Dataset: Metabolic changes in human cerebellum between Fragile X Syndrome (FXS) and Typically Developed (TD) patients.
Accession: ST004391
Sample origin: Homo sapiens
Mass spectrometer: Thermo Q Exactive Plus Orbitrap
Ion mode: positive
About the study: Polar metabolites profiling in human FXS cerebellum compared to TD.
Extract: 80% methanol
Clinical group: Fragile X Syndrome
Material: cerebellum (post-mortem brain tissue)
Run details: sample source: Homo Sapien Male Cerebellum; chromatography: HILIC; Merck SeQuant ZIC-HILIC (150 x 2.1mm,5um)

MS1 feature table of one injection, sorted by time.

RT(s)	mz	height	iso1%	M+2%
351	231.111	4.7e4	-	-
351	249.061	3.1e4	-	-
351	113.112	3.0e4	-	-
351	300.195	3.0e4	-	-
351	167.107	2.9e4	-	-
351	219.080	2.6e4	-	-
353	97.085	3.0e4	-	-
353	107.967	2.7e4	-	-
353	200.165	2.2e4	-	-
353	137.025	1.9e4	-	-
353	302.043	1.7e4	-	-
354	310.139	3.2e4	-	-
354	272.126	2.8e4	-	-
354	168.150	2.8e4	-	-
354	468.389	2.7e4	-	-
354	228.171	2.7e4	-	-
354	119.126	2.1e4	-	-
354	155.107	2.0e4	-	-
356	234.145	4.6e4	-	-
356	141.113	4.1e4	-	-
356	264.085	2.8e4	-	-
356	97.040	2.5e4	-	-
356	149.060	2.0e4	-	-
356	193.122	2.0e4	-	-
357	172.060	7.3e4	-	-
357	132.081	3.1e4	-	-
357	171.076	3.1e4	-	-
357	98.985	2.9e4	-	-
357	242.175	2.6e4	-	-
357	164.107	2.2e4	-	-
359	176.038	4.3e4	-	-
359	273.090	3.9e4	-	-
359	231.063	3.0e4	-	-
359	219.174	2.6e4	-	-
359	124.041	2.5e4	-	-
359	184.060	2.5e4	-	-
359	83.050	2.4e4	-	-
360	100.051	7.6e4	-	-
360	194.048	7.3e4	-	-
362	220.011	3.9e4	-	-
362	380.337	2.0e4	-	-
362	192.138	2.0e4	-	-
363	124.087	4.6e4	-	-
363	198.124	2.8e4	-	-
363	194.102	2.8e4	-	-
363	112.100	2.7e4	-	-
363	175.108	2.3e4	-	-
363	223.119	1.9e4	-	-
365	246.108	1.4e5	-	-
365	244.079	7.9e4	-	-
365	119.016	2.6e4	-	-
365	796.540	2.6e4	-	-
365	168.066	2.3e4	-	-
365	230.175	2.3e4	-	-
366	139.050	1.9e5	-	-
366	267.155	1.3e5	-	-
366	170.970	4.7e4	-	-
366	144.066	3.8e4	-	-
366	89.073	3.4e4	-	-
366	126.055	3.3e4	-	-
366	174.112	2.8e4	-	-
366	209.154	2.2e4	-	-
367	138.055	1.3e5	-	-
367	266.075	1.3e5	-	-
367	186.076	1.1e5	-	-
367	186.149	3.1e4	-	-
367	122.077	2.9e4	-	-
367	199.063	2.3e4	-	-
367	212.078	2.2e4	-	-
369	294.181	4.0e4	-	-
369	307.165	3.7e4	-	-
369	260.053	3.1e4	-	-
369	121.040	2.7e4	-	-
369	275.124	2.7e4	-	-
370	222.097	1.7e5	-	-
370	150.077	3.7e4	-	-
370	251.200	2.5e4	-	-
370	147.065	2.1e4	-	-
370	512.415	1.6e4	-	-
372	205.118	4.5e4	-	-
372	269.113	2.8e4	-	-
372	278.248	2.6e4	-	-
372	284.160	2.5e4	-	-
373	157.061	1.0e5	-	-
373	134.081	3.5e4	-	-
373	142.098	3.4e4	-	-
373	173.092	2.9e4	-	-
373	156.102	2.8e4	-	-
373	137.946	2.7e4	-	-
373	224.112	2.6e4	-	-
373	160.060	2.6e4	-	-
373	308.007	2.3e4	-	-
373	212.127	2.3e4	-	-
373	82.066	2.3e4	-	-
373	152.107	2.2e4	-	-
375	120.066	3.8e4	-	-
375	204.134	3.3e4	-	-
375	278.898	2.9e4	-	-
375	265.104	2.4e4	-	-
375	184.889	2.4e4	-	-
